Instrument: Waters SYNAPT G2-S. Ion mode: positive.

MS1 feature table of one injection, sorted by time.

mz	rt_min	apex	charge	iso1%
424.196	6.35	3.0e2	-	-
393.244	6.35	2.2e2	-	-
339.222	6.37	3.0e2	-	-
780.129	6.39	3.0e2	-	-
637.295	6.40	3.2e2	-	-
287.091	6.40	2.2e2	-	-
537.156	6.42	2.6e2	-	-
352.209	6.44	4.8e2	1	35
538.153	6.44	2.7e2	-	-
781.141	6.46	3.8e2	-	-
162.110	6.48	3.4e2	-	-
236.145	6.48	3.3e2	-	-
363.365	6.48	2.9e2	-	-
457.153	6.48	2.4e2	-	-
472.443	6.48	2.4e2	-	-
422.188	6.48	2.3e2	-	-
414.164	6.50	4.5e2	-	-
276.106	6.50	2.9e2	-	-
186.103	6.50	2.1e2	-	-
799.239	6.52	5.0e2	-	-
194.077	6.52	4.7e2	-	-
181.167	6.52	3.4e2	-	-
186.070	6.52	2.9e2	-	-
666.575	6.54	4.2e2	-	-
346.305	6.54	3.9e2	-	-
615.390	6.54	2.9e2	-	-
295.124	6.54	2.4e2	-	-
185.079	6.54	2.1e2	-	-
305.042	6.54	2.1e2	-	-
681.560	6.55	2.8e2	-	-
346.128	6.55	2.5e2	-	-
258.275	6.57	4.3e2	-	-
226.178	6.57	3.7e2	-	-
528.499	6.57	2.6e2	-	-
350.104	6.59	3.2e2	-	-
556.433	6.59	2.9e2	-	-
689.187	6.59	2.7e2	-	-
346.341	6.59	2.3e2	-	-
752.625	6.59	2.3e2	-	-
522.590	6.59	2.2e2	-	-
126.053	6.59	2.1e2	-	-
418.233	6.59	2.1e2	-	-
281.047	6.60	4.8e2	-	-
286.305	6.60	2.7e2	-	-
570.448	6.60	2.7e2	-	-
681.564	6.62	3.3e2	-	-
186.055	6.62	2.8e2	-	-
526.425	6.64	2.6e2	-	-
542.555	6.66	2.4e2	-	-
199.177	6.67	2.5e2	-	-
502.490	6.67	2.2e2	-	-
682.569	6.67	2.1e2	-	-
331.056	6.69	3.7e2	-	-
691.586	6.71	4.0e2	-	-
224.089	6.71	2.7e2	-	-
346.126	6.72	3.4e2	-	-
762.222	6.72	3.4e2	-	-
376.095	6.72	2.7e2	-	-
247.162	6.72	2.7e2	-	-
278.098	6.72	2.6e2	-	-
186.072	6.72	2.5e2	-	-
129.099	6.72	2.2e2	-	-
328.351	6.72	2.2e2	-	-
763.203	6.75	3.4e2	-	-
530.523	6.75	3.3e2	-	-
360.121	6.75	3.2e2	-	-
266.115	6.75	2.7e2	-	-
482.395	6.75	2.5e2	-	-
253.044	6.75	2.2e2	-	-
341.012	6.77	3.5e2	-	-
304.054	6.77	2.8e2	-	-
764.623	6.77	2.6e2	-	-
190.141	6.77	2.4e2	-	-
557.211	6.77	2.2e2	-	-
149.023	6.79	4.9e2	-	-
236.145	6.79	4.8e2	-	-
132.100	6.79	4.8e2	-	-
430.154	6.79	4.2e2	-	-
385.143	6.79	3.1e2	-	-
247.210	6.79	2.8e2	-	-
792.654	6.79	2.8e2	-	-
346.066	6.79	2.6e2	-	-
356.064	6.79	2.6e2	-	-
432.169	6.79	2.5e2	-	-
352.212	6.79	2.5e2	-	-
471.174	6.79	2.5e2	-	-
802.231	6.80	3.4e2	-	-
530.517	6.80	2.5e2	-	-
209.170	6.80	2.3e2	-	-
472.443	6.80	2.3e2	-	-
339.223	6.82	2.7e2	-	-
418.237	6.82	2.7e2	-	-
312.151	6.82	2.6e2	-	-
300.211	6.84	3.1e2	-	-
381.074	6.84	2.5e2	-	-
282.090	6.84	2.3e2	-	-
516.531	6.86	3.3e2	-	-
792.668	6.86	2.8e2	-	-
613.173	6.87	4.1e2	-	-
402.403	6.87	3.6e2	-	-
365.101	6.87	3.5e2	-	-
666.568	6.87	3.1e2	-	-
528.505	6.87	3.0e2	-	-
295.172	6.87	2.3e2	-	-
500.473	6.87	2.3e2	-	-
287.089	6.89	3.8e2	-	-
304.057	6.89	3.3e2	-	-
424.193	6.89	2.9e2	-	-
765.628	6.89	2.7e2	-	-
600.458	6.89	2.7e2	-	-
338.157	6.89	2.3e2	-	-
326.224	6.89	2.3e2	-	-
837.230	6.91	4.5e2	-	-
460.471	6.91	4.0e2	-	-
612.182	6.91	2.6e2	-	-
139.121	6.91	2.4e2	-	-
170.126	6.92	3.7e2	-	-
522.584	6.92	2.9e2	-	-
332.301	6.92	2.8e2	-	-
377.092	6.92	2.8e2	-	-
408.173	6.92	2.7e2	-	-
512.407	6.92	2.4e2	-	-
394.434	6.92	2.4e2	-	-
322.164	6.92	2.1e2	-	-
537.160	6.94	3.6e2	-	-
295.124	6.94	3.5e2	-	-
173.078	6.94	2.7e2	-	-
344.107	6.94	2.6e2	-	-
503.099	6.94	2.2e2	-	-
612.165	6.96	4.1e2	-	-
374.336	6.96	2.3e2	-	-
801.236	6.98	4.1e2	-	-
275.095	6.98	3.1e2	-	-
224.091	6.98	2.6e2	-	-
386.118	6.99	5.0e2	-	-
186.069	6.99	2.5e2	-	-
487.147	6.99	2.4e2	-	-
286.067	6.99	2.1e2	-	-
334.133	7.02	3.5e2	-	-
186.056	7.02	3.2e2	-	-
688.180	7.04	3.0e2	-	-
474.459	7.04	2.2e2	-	-
799.231	7.06	5.3e2	-	-
422.466	7.07	2.5e2	-	-
837.231	7.07	2.4e2	-	-
355.065	7.09	5.1e2	1	33
253.045	7.09	2.4e2	-	-
306.302	7.11	3.3e2	-	-
125.106	7.11	2.6e2	-	-
312.358	7.12	2.1e2	-	-
267.130	7.14	3.7e2	-	-
226.178	7.14	2.6e2	-	-
287.085	7.14	2.2e2	-	-
613.165	7.16	3.0e2	-	-
399.244	7.18	2.3e2	-	-
221.082	7.18	2.2e2	-	-
551.620	7.21	2.8e2	-	-
374.336	7.21	2.3e2	-	-
311.161	7.21	2.2e2	-	-
538.155	7.23	2.1e2	-	-
611.179	7.24	5.4e2	-	-
681.569	7.24	3.7e2	-	-
408.355	7.24	2.6e2	-	-
659.220	7.24	2.1e2	-	-
432.174	7.26	2.6e2	-	-
537.157	7.26	2.6e2	-	-
327.377	7.26	2.1e2	-	-
331.055	7.29	3.3e2	-	-
324.143	7.29	3.2e2	-	-
287.086	7.29	2.9e2	-	-
377.094	7.31	2.4e2	-	-
471.174	7.31	2.2e2	-	-
762.220	7.34	3.1e2	-	-
644.485	7.34	2.5e2	-	-
176.874	7.34	2.2e2	-	-
799.240	7.36	3.8e2	-	-
552.252	7.36	2.2e2	-	-
363.367	7.38	3.1e2	-	-
385.145	7.38	2.4e2	-	-
118.084	7.38	2.4e2	-	-
269.299	7.39	3.8e2	-	-
556.432	7.39	2.4e2	-	-
366.405	7.41	2.4e2	-	-
346.068	7.41	2.3e2	-	-
401.210	7.43	3.4e2	-	-
705.119	7.43	2.7e2	-	-
688.199	7.43	2.6e2	-	-
489.312	7.43	2.3e2	-	-
363.305	7.44	2.6e2	-	-
516.534	7.46	4.0e2	-	-
781.132	7.46	2.7e2	-	-
229.048	7.46	2.1e2	-	-
393.242	7.48	4.0e2	-	-
224.090	7.48	3.5e2	-	-
311.168	7.48	3.0e2	-	-
424.195	7.48	2.9e2	-	-
353.211	7.48	2.5e2	-	-
401.211	7.51	2.9e2	-	-
368.418	7.51	2.4e2	-	-
780.142	7.51	2.2e2	-	-
837.230	7.53	4.3e2	-	-
275.091	7.53	2.4e2	-	-
814.593	7.53	2.1e2	-	-
429.083	7.56	3.7e2	-	-
386.112	7.56	3.1e2	-	-
763.199	7.56	3.0e2	-	-
389.391	7.56	2.8e2	-	-
328.353	7.56	2.5e2	-	-
186.057	7.56	2.2e2	-	-
224.087	7.58	3.2e2	-	-
160.899	7.58	3.1e2	-	-
261.127	7.58	2.7e2	-	-
181.167	7.58	2.7e2	-	-
799.234	7.59	4.6e2	-	-
691.585	7.59	4.5e2	-	-
487.148	7.59	3.2e2	-	-
310.126	7.59	2.9e2	-	-
638.289	7.59	2.7e2	-	-
570.447	7.59	2.5e2	-	-
156.063	7.59	2.4e2	-	-
363.367	7.59	2.3e2	-	-
129.101	7.59	2.2e2	-	-
335.336	7.61	4.1e2	-	-
295.170	7.61	3.4e2	-	-
170.126	7.61	3.2e2	-	-
659.222	7.61	2.8e2	-	-
506.270	7.61	2.8e2	-	-
752.626	7.61	2.7e2	-	-
557.213	7.61	2.2e2	-	-
422.187	7.61	2.1e2	-	-
324.146	7.61	2.1e2	-	-
166.084	7.61	2.1e2	-	-
149.024	7.63	5.2e2	-	-
350.106	7.63	5.0e2	-	-
376.352	7.63	4.1e2	-	-
339.368	7.63	4.0e2	-	-
346.305	7.63	3.2e2	-	-
330.093	7.63	3.0e2	-	-
432.172	7.63	2.9e2	-	-
209.150	7.63	2.8e2	-	-
253.142	7.63	2.6e2	-	-
338.157	7.63	2.3e2	-	-
409.175	7.63	2.2e2	-	-
408.174	7.63	2.2e2	-	-
551.623	7.64	3.2e2	-	-
217.100	7.64	3.2e2	-	-
127.073	7.64	3.1e2	-	-
312.152	7.64	2.8e2	-	-
457.153	7.64	2.7e2	-	-
278.097	7.64	2.6e2	-	-
630.268	7.64	2.3e2	-	-
186.102	7.64	2.2e2	-	-
199.180	7.64	2.1e2	-	-
473.130	7.66	3.8e2	-	-
643.249	7.66	3.1e2	-	-
401.128	7.66	2.8e2	-	-
322.164	7.66	2.3e2	-	-
580.288	7.66	2.2e2	-	-
189.084	7.68	2.8e2	-	-
691.592	7.68	2.8e2	-	-
360.082	7.68	2.6e2	-	-
600.458	7.68	2.1e2	-	-
287.088	7.70	3.6e2	-	-
266.116	7.70	3.4e2	-	-
474.458	7.70	3.1e2	-	-
418.239	7.70	2.4e2	-	-
136.060	7.71	4.8e2	-	-
376.095	7.71	4.2e2	-	-
414.163	7.71	3.4e2	-	-
334.132	7.71	3.4e2	-	-
415.147	7.71	3.1e2	-	-
180.100	7.71	3.1e2	-	-
344.108	7.71	3.0e2	-	-
530.520	7.71	2.9e2	-	-
447.128	7.71	2.8e2	-	-
395.189	7.71	2.8e2	-	-
360.062	7.71	2.3e2	-	-
226.176	7.73	5.4e2	-	-
764.626	7.73	5.1e2	1	72
738.612	7.73	4.5e2	-	-
305.040	7.73	4.3e2	-	-
681.566	7.73	4.3e2	-	-
371.119	7.73	2.3e2	-	-
300.212	7.73	2.2e2	-	-
303.061	7.73	2.1e2	-	-
526.422	7.75	2.7e2	-	-
332.108	7.75	2.5e2	-	-
488.197	7.75	2.5e2	-	-
544.164	7.75	2.4e2	-	-
658.498	7.75	2.2e2	-	-
224.091	7.76	3.6e2	-	-
316.079	7.76	3.6e2	-	-
186.071	7.76	3.4e2	-	-
745.257	7.76	3.0e2	-	-
346.066	7.76	2.8e2	-	-
488.501	7.76	2.6e2	-	-
638.296	7.76	2.4e2	-	-
666.573	7.78	4.4e2	-	-
387.124	7.78	3.6e2	-	-
377.093	7.78	3.2e2	-	-
528.506	7.78	3.0e2	-	-
401.110	7.78	2.9e2	-	-
501.189	7.78	2.1e2	-	-
473.125	7.80	4.7e2	-	-
295.126	7.80	4.6e2	-	-
306.302	7.80	3.4e2	-	-
487.149	7.80	3.3e2	-	-
659.216	7.80	3.0e2	-	-
348.321	7.83	5.3e2	-	-
799.241	7.83	2.9e2	-	-
185.078	7.83	2.3e2	-	-
152.068	7.83	2.2e2	-	-
212.234	7.84	3.7e2	-	-
310.130	7.84	2.6e2	-	-
363.365	7.84	2.5e2	-	-
429.080	7.86	2.6e2	-	-
836.213	7.88	5.1e2	1	75
613.174	7.88	3.3e2	-	-
573.186	7.88	2.8e2	-	-
557.208	7.90	2.3e2	-	-
800.232	7.91	2.5e2	-	-
127.074	7.91	2.4e2	-	-
422.463	7.93	3.3e2	-	-
269.298	7.95	4.2e2	-	-
651.555	7.95	2.9e2	-	-
538.156	7.95	2.5e2	-	-
570.584	7.95	2.2e2	-	-
240.228	7.96	4.3e2	-	-
166.083	7.98	2.3e2	-	-
310.125	8.00	3.2e2	-	-
129.100	8.00	2.4e2	-	-
403.146	8.00	2.3e2	-	-
155.067	8.02	2.9e2	-	-
781.137	8.02	2.3e2	-	-
502.492	8.02	2.2e2	-	-
286.305	8.02	2.2e2	-	-
306.300	8.02	2.2e2	-	-
799.238	8.03	2.4e2	-	-
550.623	8.05	5.0e2	-	-
570.592	8.05	2.8e2	-	-
332.184	8.07	3.1e2	-	-
528.504	8.07	2.9e2	-	-
352.211	8.10	4.2e2	-	-
360.120	8.10	3.7e2	-	-
316.082	8.10	3.6e2	-	-
300.107	8.10	3.3e2	-	-
377.093	8.10	3.3e2	-	-
160.899	8.10	2.4e2	-	-
328.352	8.10	2.3e2	-	-
213.068	8.11	2.1e2	-	-
306.304	8.13	2.7e2	-	-
374.335	8.13	2.3e2	-	-
644.488	8.15	2.2e2	-	-
366.404	8.15	2.1e2	-	-
276.101	8.16	2.2e2	-	-
149.026	8.18	3.1e2	-	-
209.150	8.18	2.6e2	-	-
503.098	8.18	2.3e2	-	-
512.406	8.20	2.8e2	-	-
389.386	8.20	2.6e2	-	-
763.205	8.23	4.6e2	-	-
252.142	8.25	5.0e2	-	-
402.403	8.25	3.4e2	-	-
446.129	8.27	5.2e2	-	-
178.948	8.27	3.6e2	-	-
415.031	8.27	3.4e2	-	-
643.247	8.28	2.3e2	-	-
377.095	8.28	2.2e2	-	-
224.090	8.30	2.9e2	-	-
393.237	8.30	2.3e2	-	-
682.570	8.30	2.2e2	-	-
389.391	8.34	2.5e2	-	-
328.353	8.34	2.4e2	-	-
638.291	8.34	2.1e2	-	-
530.521	8.36	3.9e2	-	-
457.155	8.36	3.0e2	-	-
295.124	8.36	2.5e2	-	-
346.342	8.36	2.4e2	-	-
573.184	8.36	2.3e2	-	-
432.171	8.40	2.9e2	-	-
472.440	8.40	2.4e2	-	-
470.131	8.40	2.2e2	-	-
361.117	8.42	2.4e2	-	-
144.100	8.42	2.3e2	-	-
630.268	8.42	2.3e2	-	-
341.009	8.42	2.2e2	-	-
295.129	8.43	2.8e2	-	-
181.167	8.43	2.6e2	-	-
344.109	8.43	2.4e2	-	-
212.236	8.43	2.3e2	-	-
360.083	8.43	2.1e2	-	-
310.124	8.45	3.5e2	-	-
209.169	8.45	2.7e2	-	-
401.213	8.47	2.3e2	-	-
332.109	8.48	2.6e2	-	-
688.187	8.50	5.0e2	-	-
430.150	8.50	3.6e2	-	-
376.351	8.52	2.6e2	-	-
348.315	8.52	2.4e2	-	-
570.589	8.52	2.3e2	-	-
